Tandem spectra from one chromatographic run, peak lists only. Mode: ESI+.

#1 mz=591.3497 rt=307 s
233.1317;11.8,
234.1371;3.8,
278.1905;100.0,
279.1927;17.8

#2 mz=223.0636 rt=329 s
169.0369;13.5,
191.0026;29.6,
207.0301;22.8,
209.0119;100.0,
210.0125;16.2

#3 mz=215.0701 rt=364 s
184.1126;100.0,
185.1134;18.2,
212.1071;77.1,
213.1139;13.7

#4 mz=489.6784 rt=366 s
268.0972;21.8,
269.1006;3.8,
305.0822;4.0,
314.0862;22.1,
316.0865;3.8,
319.0982;9.9,
328.1021;44.6,
329.1049;4.8,
333.1137;29.8,
334.0989;6.5,
342.1176;100.0,
343.1198;11.0,
388.1076;6.6,
489.6776;8.6

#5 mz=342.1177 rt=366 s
184.1104;3.6,
212.1075;8.7,
268.0970;100.0,
269.0986;14.5,
286.1078;8.4,
298.0739;4.9,
305.0843;3.2,
314.0851;14.9,
316.0845;15.1,
319.1004;3.4,
328.1021;16.9,
333.1104;4.2,
334.0959;32.3,
335.0991;5.4,
342.1183;23.0

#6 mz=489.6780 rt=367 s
268.0968;31.0,
269.1006;6.0,
286.1074;3.3,
305.0822;4.4,
314.0859;29.8,
316.0843;4.4,
319.0971;11.1,
328.1020;52.2,
329.1044;5.5,
333.1134;27.2,
334.0970;9.9,
342.1175;100.0,
343.1202;11.5,
388.1064;8.6,
489.6783;6.7

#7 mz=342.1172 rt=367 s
105.0338;4.1,
212.1082;8.5,
241.1067;4.1,
268.0966;100.0,
269.1001;16.7,
286.1049;7.8,
287.1124;5.1,
298.0726;8.5,
305.0819;7.8,
314.0862;23.6,
316.0873;24.3,
317.0956;4.2,
319.0899;4.9,
328.1021;23.3,
333.1161;6.2,
334.0375;3.6,
334.0947;43.0,
335.0982;5.6,
342.1180;18.4

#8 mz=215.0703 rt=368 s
103.0081;15.6,
121.0171;17.7,
156.0790;10.9,
162.0901;12.2,
184.1129;94.7,
185.1151;12.6,
190.0853;11.3,
212.1080;100.0

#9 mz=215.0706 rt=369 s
162.0936;27.9,
184.1110;75.3,
212.1062;100.0,
213.1116;28.2

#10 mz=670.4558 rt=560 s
575.5023;17.5,
667.4032;10.9,
670.4545;100.0

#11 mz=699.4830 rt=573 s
313.2690;8.0,
384.3256;13.4,
401.3626;8.8,
573.4860;8.1,
575.5062;28.6,
576.5042;9.0,
577.5164;8.3,
599.5093;7.5,
600.5045;5.9,
603.5282;5.2,
699.4739;100.0

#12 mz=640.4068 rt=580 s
171.0124;5.9,
617.4006;9.7,
617.9209;6.7,
618.4077;4.9,
640.4071;100.0

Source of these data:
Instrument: maXis
Preparation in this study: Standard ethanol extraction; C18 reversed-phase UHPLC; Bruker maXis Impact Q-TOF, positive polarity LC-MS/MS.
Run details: run type: standard; method: C18 RP-UHPLC, positive mode, maXis Impact; extract: ethanol; material: standard mix
Title: GFOP - Food - Plate12 fruit vegetable
Repository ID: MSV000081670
